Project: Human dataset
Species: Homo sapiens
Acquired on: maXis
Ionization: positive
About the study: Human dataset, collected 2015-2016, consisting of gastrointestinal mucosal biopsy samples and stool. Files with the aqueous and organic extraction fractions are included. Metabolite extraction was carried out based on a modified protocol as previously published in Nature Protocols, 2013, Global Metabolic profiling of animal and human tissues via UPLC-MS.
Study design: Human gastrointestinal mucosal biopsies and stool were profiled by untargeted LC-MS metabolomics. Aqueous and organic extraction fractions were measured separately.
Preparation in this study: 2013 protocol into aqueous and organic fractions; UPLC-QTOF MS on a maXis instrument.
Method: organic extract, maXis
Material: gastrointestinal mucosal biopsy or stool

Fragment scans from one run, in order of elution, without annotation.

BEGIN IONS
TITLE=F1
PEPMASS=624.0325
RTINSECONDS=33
477.9888 5
540.0051 12
558.0143 4
622.0286 100
END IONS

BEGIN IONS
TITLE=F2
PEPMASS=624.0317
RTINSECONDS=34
477.9870 5
540.0040 12
558.0140 3
622.0285 100
END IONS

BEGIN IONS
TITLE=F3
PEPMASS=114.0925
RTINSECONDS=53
65.0314 4
94.0635 12
94.8575 4
96.0805 27
97.0679 4
98.0689 4
114.0921 100
END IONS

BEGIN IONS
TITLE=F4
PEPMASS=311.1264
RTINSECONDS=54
114.0926 45
150.0553 41
152.0372 33
158.0649 14
159.0648 15
170.0486 53
176.9751 14
186.0193 20
188.0586 45
198.0433 100
198.0941 48
204.0332 12
206.0699 10
216.0536 70
234.0641 42
280.0978 10
281.0924 17
299.1020 44
END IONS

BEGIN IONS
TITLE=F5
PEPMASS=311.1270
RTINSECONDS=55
114.0926 46
150.0553 29
152.0376 33
158.0667 13
159.0609 66
170.0467 54
186.0221 51
188.0581 43
197.0922 14
198.0430 100
198.0939 45
206.0722 26
206.1000 18
216.0534 90
217.0553 20
234.0634 27
281.0931 22
299.1037 75
END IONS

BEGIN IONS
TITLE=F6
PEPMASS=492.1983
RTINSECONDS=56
172.0448 72
173.0470 12
190.0545 100
208.0653 36
226.0761 9
265.1225 22
266.0315 23
283.1326 44
283.9978 13
284.0421 38
285.1277 68
286.1312 9
301.1440 27
302.0525 44
303.1380 55
304.1404 12
379.1142 46
397.1259 29
END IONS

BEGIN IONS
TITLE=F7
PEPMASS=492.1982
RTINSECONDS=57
152.0366 9
170.0480 21
172.0447 84
190.0547 100
208.0650 50
265.1200 23
266.0304 24
283.1320 42
284.0403 41
284.1379 12
285.0443 9
285.1278 98
301.1415 19
302.0509 39
303.1376 63
304.1380 11
379.1130 45
397.1252 25
END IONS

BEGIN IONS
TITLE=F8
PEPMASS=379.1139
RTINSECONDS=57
115.0940 19
136.0719 30
142.8562 22
169.1341 17
170.0246 17
170.0537 27
172.0448 48
188.0375 17
188.0580 41
190.0542 100
203.9883 30
205.9930 18
215.0515 18
265.1673 29
267.1266 18
289.1064 18
295.1844 19
311.9452 19
END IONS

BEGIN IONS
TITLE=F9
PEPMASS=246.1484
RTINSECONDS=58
114.0930 14
124.0049 5
133.0660 12
136.0732 65
142.0699 20
146.0623 3
151.0749 100
152.0380 38
152.0710 3
153.0392 6
160.0797 19
170.0486 62
188.0590 32
189.0630 4
190.1066 5
199.1140 11
206.0688 15
223.9936 3
END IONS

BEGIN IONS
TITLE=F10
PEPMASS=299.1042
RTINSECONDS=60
114.0909 29
133.0635 23
136.0644 26
142.0672 23
151.0752 100
157.0205 14
170.0474 19
184.9869 14
185.0139 17
186.0246 18
187.0279 15
188.0208 27
188.0587 23
202.9999 18
213.0094 18
231.0137 18
249.0272 18
270.0804 21
END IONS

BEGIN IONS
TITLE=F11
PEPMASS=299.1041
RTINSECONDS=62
113.1046 16
114.0909 35
131.0966 17
133.0658 14
136.0607 30
142.0716 37
151.0757 100
152.0374 15
160.0802 41
170.0492 30
184.0895 20
186.0029 21
187.0293 19
188.0176 15
188.0591 15
199.1136 37
283.1285 30
299.1039 54
END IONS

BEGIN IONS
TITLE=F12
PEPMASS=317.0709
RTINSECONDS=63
96.0829 42
118.0672 28
146.0581 83
159.0620 29
159.0947 33
170.0534 25
185.0842 25
187.0303 45
188.0696 100
189.0707 25
202.0607 29
202.0974 29
203.9885 69
205.0963 27
206.0954 36
221.9972 74
251.1332 33
299.0989 25
END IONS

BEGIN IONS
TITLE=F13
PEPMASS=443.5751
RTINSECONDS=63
170.0246 28
188.0388 21
214.0153 46
215.0190 38
232.0265 44
233.0346 28
251.0548 26
281.0942 37
282.0950 47
283.0966 54
284.1046 22
285.0861 22
299.1061 75
300.1062 100
301.1046 55
302.1025 19
303.0994 19
328.1030 30
END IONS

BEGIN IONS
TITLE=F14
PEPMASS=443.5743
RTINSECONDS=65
152.0343 10
170.0268 19
188.0345 12
214.0156 22
215.0204 23
232.0244 24
251.0515 11
281.0919 23
282.0949 31
283.0952 37
284.0966 9
285.0887 11
299.1035 41
300.1072 100
301.1034 30
327.1057 9
328.1022 17
334.0246 8
END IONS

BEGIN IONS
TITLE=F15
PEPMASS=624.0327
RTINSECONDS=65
393.9697 3
455.9857 3
475.9923 3
477.9879 6
540.0042 13
558.0150 4
622.0287 100
END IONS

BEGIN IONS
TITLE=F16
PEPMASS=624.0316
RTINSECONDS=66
393.9711 3
475.9918 4
477.9883 5
540.0044 13
558.0145 4
622.0281 100
END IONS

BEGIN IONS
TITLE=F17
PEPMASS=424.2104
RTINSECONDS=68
152.0379 6
170.0474 9
188.0591 5
198.0434 95
199.0468 9
216.0540 100
217.0563 10
234.0646 38
235.0659 4
283.1315 3
311.1262 28
329.1380 7
END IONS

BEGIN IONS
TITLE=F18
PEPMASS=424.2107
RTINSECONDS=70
170.0480 6
188.0579 5
198.0430 92
199.0461 7
216.0538 100
217.0566 10
234.0639 31
235.0664 4
311.1276 23
329.1376 6
END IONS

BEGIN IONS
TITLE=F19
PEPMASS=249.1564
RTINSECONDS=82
115.9597 13
116.9652 7
119.0012 8
124.0917 7
125.0901 8
125.9654 7
131.9696 7
136.0730 100
137.0758 38
157.9957 7
162.9206 7
170.0425 7
173.0260 9
185.9612 8
186.0236 7
194.1073 9
196.0980 9
228.0293 7
END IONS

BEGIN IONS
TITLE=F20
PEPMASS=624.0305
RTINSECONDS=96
393.9687 3
475.9905 3
477.9878 5
540.0043 13
558.0147 4
622.0288 100
END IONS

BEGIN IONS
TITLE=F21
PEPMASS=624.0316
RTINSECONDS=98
477.9879 6
540.0049 14
558.0153 4
622.0286 100
END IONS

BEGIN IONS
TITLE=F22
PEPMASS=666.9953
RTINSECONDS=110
158.9892 13
227.7712 14
293.0399 12
310.9871 12
351.1026 12
355.1779 14
366.8669 12
369.7050 16
393.9636 12
466.2896 15
472.9145 13
477.9828 14
511.1573 12
518.0066 12
604.0078 12
622.0308 100
623.0236 13
657.0234 15
END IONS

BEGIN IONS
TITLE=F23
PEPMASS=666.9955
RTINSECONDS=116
96.0829 10
192.9458 7
281.1980 12
345.9370 9
355.1816 8
393.9822 8
453.4973 9
455.9897 9
478.0247 8
507.7295 8
540.0078 11
557.0577 8
567.1238 8
602.0259 14
622.0259 100
622.1340 8
623.0250 14
623.0912 8
END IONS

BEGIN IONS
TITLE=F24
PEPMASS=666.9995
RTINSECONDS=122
185.9775 8
204.9870 8
310.0275 8
331.2128 8
347.2102 7
352.9451 7
369.9077 8
371.3657 7
422.8530 9
509.9762 10
545.8088 8
590.7401 9
602.0151 16
622.0252 100
622.1046 10
623.0247 17
626.6493 8
648.1425 8
END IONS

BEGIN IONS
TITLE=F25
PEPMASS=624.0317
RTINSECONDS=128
477.9870 5
540.0042 11
558.0139 4
622.0286 100
END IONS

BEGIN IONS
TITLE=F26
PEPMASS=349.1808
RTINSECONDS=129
113.1065 7
121.1051 9
129.1024 11
130.1060 7
131.0896 11
136.0632 12
144.9903 10
172.0443 14
188.0538 7
224.1945 7
226.9620 7
234.1968 7
235.0932 10
235.1255 8
277.0304 7
297.2025 7
303.1916 7
349.1802 100
END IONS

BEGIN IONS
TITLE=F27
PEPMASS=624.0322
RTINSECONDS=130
393.9703 3
477.9876 5
540.0045 12
558.0150 4
622.0286 100
END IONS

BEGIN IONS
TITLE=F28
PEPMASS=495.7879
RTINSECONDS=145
129.1001 51
130.0856 31
143.0804 36
171.0719 29
173.1263 100
175.1124 35
185.0884 27
199.1773 82
209.0915 34
219.0749 31
244.1264 26
245.1230 29
261.1497 38
270.1381 25
286.1324 31
288.1501 52
355.1541 37
373.1666 37
END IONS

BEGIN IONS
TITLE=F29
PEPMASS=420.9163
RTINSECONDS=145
120.0820 10
128.1029 12
129.1012 63
130.0837 31
136.0734 22
141.0986 10
147.1105 24
169.1294 11
173.1256 100
184.1055 10
187.1439 10
201.1210 14
216.1296 13
230.1440 10
248.1562 23
254.1457 20
359.1902 27
371.2299 11
END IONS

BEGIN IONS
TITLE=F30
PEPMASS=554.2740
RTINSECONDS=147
129.0984 26
136.0718 37
143.0785 22
157.1302 100
185.1241 70
186.1291 18
187.1016 16
193.0918 23
199.1015 16
201.1212 15
221.0856 30
239.1152 14
256.1615 25
258.1378 19
276.1487 24
279.0882 14
336.1126 33
407.1476 27
END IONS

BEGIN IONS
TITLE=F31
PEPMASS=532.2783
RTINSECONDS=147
104.0507 5
114.0643 4
115.0819 4
116.0687 7
146.0607 6
157.1300 4
158.0891 13
174.0550 11
175.1143 41
185.1227 6
229.1240 26
230.1289 4
246.1491 7
287.1364 21
324.1909 4
342.2053 8
358.1678 4
532.2779 100
END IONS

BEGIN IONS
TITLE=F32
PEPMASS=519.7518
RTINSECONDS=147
113.0685 21
120.0779 39
129.0991 100
131.0784 22
133.0579 11
141.0624 62
145.0573 17
159.0721 42
180.0746 15
198.0822 75
199.0874 16
214.0750 15
216.0942 25
232.0867 21
241.1227 12
246.1388 15
276.1633 24
374.2286 13
END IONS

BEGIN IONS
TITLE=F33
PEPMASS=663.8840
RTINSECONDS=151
129.1027 76
130.0860 13
147.1134 28
155.1186 19
182.1278 13
200.1373 21
230.1488 15
242.1162 12
248.1591 82
252.1352 16
287.1701 17
294.1816 12
344.1898 16
353.6945 14
361.2420 13
474.3220 19
526.2844 18
663.8837 100
END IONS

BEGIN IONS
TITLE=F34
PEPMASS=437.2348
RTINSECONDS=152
102.0533 19
110.0697 13
120.0823 12
121.0826 15
126.0599 12
136.0725 13
138.0669 16
147.1170 11
158.0908 20
166.0640 12
166.0844 23
190.0567 12
199.1046 12
225.1181 12
316.1660 12
367.1184 15
399.2474 11
437.2338 100
END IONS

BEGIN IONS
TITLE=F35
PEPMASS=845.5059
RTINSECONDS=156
226.1212 21
244.1338 14
253.1423 10
287.1725 13
313.1462 14
331.1589 13
331.2348 16
383.2262 11
384.1968 11
426.2307 13
515.2783 16
515.3555 10
516.2842 11
558.3233 11
568.3030 19
586.3221 11
682.3718 12
845.5074 100
END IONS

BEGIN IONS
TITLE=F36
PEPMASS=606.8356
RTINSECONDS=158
115.0860 16
127.0857 37
155.0770 38
156.0815 18
195.1065 17
248.1559 28
330.1599 34
339.1550 18
374.1933 16
413.1928 22
443.7579 21
491.2839 100
492.2810 50
492.7834 19
493.2796 16
526.2827 20
604.3902 21
605.2712 16
END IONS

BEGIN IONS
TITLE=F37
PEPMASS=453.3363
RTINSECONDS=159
113.1059 12
114.0904 58
129.1014 5
208.1769 9
209.1617 65
210.1636 10
226.1874 38
227.1724 20
228.1556 42
321.2613 7
322.2446 64
323.2449 13
339.2704 19
340.2541 17
341.2380 6
435.3268 81
436.3282 20
453.3357 100
END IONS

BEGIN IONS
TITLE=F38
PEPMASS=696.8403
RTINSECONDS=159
104.0531 8
120.0786 14
157.0958 7
171.1100 10
172.1121 25
177.1027 8
185.0885 13
217.1335 100
218.1342 15
245.1268 35
246.1313 10
302.1479 51
303.1521 8
359.2014 7
387.1945 7
421.2173 12
472.7344 12
602.3167 8
END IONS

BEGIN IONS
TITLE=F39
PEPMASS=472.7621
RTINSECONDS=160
120.0789 31
143.1158 53
158.0927 27
169.1319 49
172.1086 26
175.1187 48
197.1255 32
217.1256 28
231.1066 55
232.1385 34
245.1236 36
259.1723 24
344.1942 25
411.2284 40
428.2542 100
429.2555 42
436.3234 27
453.3361 27
END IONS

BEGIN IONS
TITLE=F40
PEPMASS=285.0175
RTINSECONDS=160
92.0489 15
108.0438 100
109.0466 8
130.0154 14
132.0119 5
156.0094 84
157.0121 7
158.0057 3
END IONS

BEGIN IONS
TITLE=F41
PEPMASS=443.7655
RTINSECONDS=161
127.0484 48
130.0858 34
143.1166 32
144.0742 61
147.1107 100
171.1108 30
172.0690 43
173.1258 77
185.1258 36
201.1209 85
251.1008 30
260.1943 39
268.1255 31
272.1555 75
285.1535 32
331.2267 33
343.1938 44
402.2657 34
END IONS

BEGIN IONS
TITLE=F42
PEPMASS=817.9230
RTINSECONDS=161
120.0779 29
156.0103 42
167.0780 26
199.1073 33
241.0764 35
276.1521 27
282.1739 25
285.0144 81
287.0149 38
290.9681 28
340.9786 29
342.1255 100
360.1273 29
413.1609 26
444.2309 47
445.2314 32
457.2325 28
612.3265 37
END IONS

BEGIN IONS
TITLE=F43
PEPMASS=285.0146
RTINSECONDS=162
92.0476 18
108.0424 100
109.0447 7
130.0137 13
132.0097 3
156.0077 83
157.0101 5
END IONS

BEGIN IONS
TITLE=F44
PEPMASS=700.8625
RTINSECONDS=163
129.0981 44
130.0984 19
156.0069 20
183.1439 87
211.1383 100
212.1441 40
215.1348 36
257.1248 20
310.2009 80
371.1808 27
383.1962 19
398.1633 27
398.2402 19
425.2654 33
466.2554 39
467.2643 20
583.3291 36
700.8622 25
END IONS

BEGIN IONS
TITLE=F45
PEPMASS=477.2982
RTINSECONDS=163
130.0837 19
147.1114 15
155.0785 58
187.0696 13
199.1778 97
200.1794 21
218.1468 29
227.1721 50
243.1319 11
256.1248 15
284.1198 100
285.1219 14
300.1516 16
307.6748 14
331.2284 13
369.2048 13
397.2014 44
468.2407 10
END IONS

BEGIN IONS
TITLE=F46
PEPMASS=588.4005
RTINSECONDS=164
108.0438 5
129.0997 7
156.0095 100
157.0133 7
201.1216 6
271.1445 5
285.0163 70
286.0143 7
287.0136 11
306.9983 79
307.9998 9
313.9925 4
322.9641 7
329.1485 6
340.9713 6
358.9804 5
376.9926 7
588.3999 92
END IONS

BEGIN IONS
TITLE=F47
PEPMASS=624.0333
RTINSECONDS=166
393.9699 4
475.9926 4
477.9886 6
540.0057 13
558.0164 4
622.0298 100
END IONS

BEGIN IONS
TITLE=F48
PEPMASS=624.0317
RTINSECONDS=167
477.9871 5
540.0044 12
558.0142 5
622.0288 100
END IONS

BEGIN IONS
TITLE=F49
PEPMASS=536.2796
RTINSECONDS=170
104.0509 63
120.0808 92
121.0833 64
129.1040 57
130.0639 50
130.0879 64
133.0873 68
147.1089 49
183.1118 58
199.1071 81
206.0980 100
226.0825 48
235.0921 47
248.1586 62
251.1226 86
348.1984 52
365.1829 54
446.2583 54
END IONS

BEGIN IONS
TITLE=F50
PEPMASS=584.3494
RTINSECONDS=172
123.0422 16
129.1017 18
133.0850 26
155.0798 30
156.0834 18
177.1128 19
179.1064 22
213.1302 16
215.1364 26
221.1372 18
225.1194 22
227.0572 19
227.1065 19
239.1608 21
369.2171 17
582.1718 19
582.3185 100
582.8235 71
END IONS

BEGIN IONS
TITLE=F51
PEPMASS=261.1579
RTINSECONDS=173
96.0874 12
98.9849 11
114.0922 11
121.1015 10
128.0613 13
129.0231 12
148.1170 11
156.1010 12
163.1139 11
172.9173 11
173.0480 10
180.9962 10
186.0817 11
195.0318 10
207.0882 12
223.0070 10
235.8835 10
261.1588 100
END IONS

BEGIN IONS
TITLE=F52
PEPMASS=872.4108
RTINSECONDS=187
104.0516 19
115.0879 24
127.0862 19
143.1177 31
175.0882 68
175.1157 37
202.0816 22
203.0846 77
246.0880 28
260.1047 100
302.1505 25
304.1564 21
345.1944 67
373.1895 61
451.2274 24
564.3088 48
565.3235 20
793.3852 32
END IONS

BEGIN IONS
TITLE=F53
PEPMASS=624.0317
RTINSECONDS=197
477.9877 5
540.0045 11
558.0143 5
622.0284 100
END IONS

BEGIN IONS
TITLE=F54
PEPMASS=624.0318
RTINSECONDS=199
393.9679 4
475.9917 3
477.9873 7
540.0043 14
558.0145 4
622.0281 100
END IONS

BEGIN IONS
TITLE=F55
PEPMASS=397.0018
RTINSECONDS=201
115.9614 7
130.0182 8
168.0540 7
169.0637 34
177.0220 8
180.0332 6
204.0316 100
205.0370 8
206.0282 20
220.0270 85
221.0311 16
222.0266 14
223.0254 7
241.1117 8
267.9942 19
295.2014 7
331.2135 8
393.9667 6
END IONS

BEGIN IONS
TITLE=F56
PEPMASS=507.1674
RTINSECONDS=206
105.0706 11
133.0648 100
134.0674 11
189.0219 50
207.0318 77
225.0433 66
243.0532 54
282.0687 32
283.0727 10
298.0634 15
300.0815 25
301.0799 10
310.0631 12
314.0581 9
339.0907 13
357.0993 31
372.0634 10
375.1094 32
END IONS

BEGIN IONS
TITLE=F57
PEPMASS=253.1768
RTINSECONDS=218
114.0515 7
115.9639 8
121.0856 7
123.0818 7
124.0875 8
133.0629 11
134.0950 7
137.0948 10
139.0054 8
150.9773 8
159.1067 7
164.0518 8
167.1095 9
168.0527 9
205.0499 7
221.0481 7
223.8883 7
253.1773 100
END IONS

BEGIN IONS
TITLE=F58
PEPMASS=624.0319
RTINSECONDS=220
393.9694 3
477.9875 5
540.0045 12
558.0150 4
622.0284 100
END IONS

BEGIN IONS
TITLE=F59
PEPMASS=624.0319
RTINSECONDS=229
393.9689 3
475.9923 3
477.9883 5
540.0043 12
558.0154 4
622.0286 100
END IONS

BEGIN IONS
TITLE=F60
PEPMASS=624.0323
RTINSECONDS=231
393.9692 3
477.9880 5
540.0046 12
558.0157 4
622.0285 100
END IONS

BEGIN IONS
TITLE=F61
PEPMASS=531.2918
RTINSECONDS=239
107.0838 11
121.1031 12
140.0100 12
156.0630 12
168.0115 12
195.1474 14
213.0892 15
223.1513 12
251.1227 13
267.1260 12
277.1411 100
278.1447 12
279.1529 21
281.0051 13
313.1953 12
329.1168 11
397.0227 12
421.2241 13
END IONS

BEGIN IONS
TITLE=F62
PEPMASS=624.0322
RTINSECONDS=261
393.9689 3
477.9872 5
540.0049 12
558.0152 4
622.0288 100
END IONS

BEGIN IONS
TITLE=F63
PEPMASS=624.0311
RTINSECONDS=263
393.9694 4
475.9919 3
477.9874 4
540.0045 12
558.0144 5
622.0283 100
END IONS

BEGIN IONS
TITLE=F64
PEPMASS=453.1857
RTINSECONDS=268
113.0876 8
123.0786 10
133.0689 14
160.1042 10
184.0742 13
186.9956 9
235.1570 9
262.8999 9
279.1565 18
285.9885 9
287.1159 13
298.8603 9
317.1611 13
337.2039 13
339.2086 10
378.2506 10
451.1736 12
453.1863 100
END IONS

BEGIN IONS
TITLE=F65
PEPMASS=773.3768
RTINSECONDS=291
102.0755 4
175.0160 12
199.1665 6
211.0910 4
231.0792 9
275.0670 10
331.1288 100
332.1324 21
333.1379 6
363.2556 5
387.1929 64
388.1967 25
389.1935 5
437.1916 10
438.1942 7
438.9825 5
447.1329 4
583.7658 4
END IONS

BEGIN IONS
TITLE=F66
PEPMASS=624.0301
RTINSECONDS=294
393.9667 3
475.9901 4
477.9855 6
540.0015 15
558.0115 4
622.0256 100
END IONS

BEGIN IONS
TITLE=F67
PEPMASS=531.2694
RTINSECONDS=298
92.0554 4
104.0633 5
107.0869 9
108.0956 4
115.0529 4
118.0845 12
119.0852 100
120.0886 20
129.0531 4
133.0655 12
135.0811 19
215.9579 4
263.1237 5
264.1335 5
301.9837 4
338.1314 4
397.1990 5
453.1656 4
END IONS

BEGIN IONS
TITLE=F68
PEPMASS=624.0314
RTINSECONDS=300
393.9691 3
455.9872 4
475.9926 3
477.9883 6
540.0052 13
558.0139 5
622.0289 100
624.0327 3
END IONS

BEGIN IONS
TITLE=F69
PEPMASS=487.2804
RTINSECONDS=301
104.1076 42
105.1101 8
133.0663 9
146.9824 14
162.9433 12
180.9565 11
184.0741 10
188.0681 7
240.0987 9
283.1317 7
285.2416 41
286.2452 8
334.9659 9
343.1407 7
363.1570 10
431.2157 100
450.2950 20
451.2936 11
END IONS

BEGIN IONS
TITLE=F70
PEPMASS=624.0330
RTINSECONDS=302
475.9915 4
477.9895 5
540.0045 13
558.0150 5
622.0287 100
END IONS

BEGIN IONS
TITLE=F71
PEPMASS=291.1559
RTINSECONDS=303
105.0836 15
122.0806 14
125.0747 11
133.0642 19
137.0994 12
164.9850 13
175.0708 16
189.1273 11
190.0962 12
195.1010 48
196.1038 12
203.8192 11
234.1566 12
235.1227 12
251.1610 64
252.1666 35
274.8778 12
291.1546 100
END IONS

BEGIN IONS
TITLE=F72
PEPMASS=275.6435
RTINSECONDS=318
100.9687 33
104.1061 54
124.9995 41
136.9342 28
150.9845 28
155.0038 33
170.9121 45
178.9186 39
184.0731 100
188.9209 30
195.9257 28
196.9297 57
199.9396 37
211.9309 48
214.9405 88
232.9484 37
237.9904 63
256.0020 88
END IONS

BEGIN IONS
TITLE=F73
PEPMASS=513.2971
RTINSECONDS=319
104.1076 49
146.9818 33
162.9474 5
180.9547 4
184.0732 8
240.0966 6
293.1791 5
311.2572 35
312.2560 7
417.1690 4
417.2430 4
429.1698 4
447.1829 7
457.2320 100
458.2318 10
476.2432 3
476.3083 12
477.3123 5
END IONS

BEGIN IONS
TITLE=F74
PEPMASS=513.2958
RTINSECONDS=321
104.1066 33
111.1366 4
135.0774 5
146.9821 14
162.9496 5
181.0238 4
184.0737 10
311.2577 20
312.2658 5
334.9533 5
435.1813 5
447.1744 15
457.2302 100
458.2375 7
476.2530 5
476.3113 10
477.3168 5
513.2993 5
END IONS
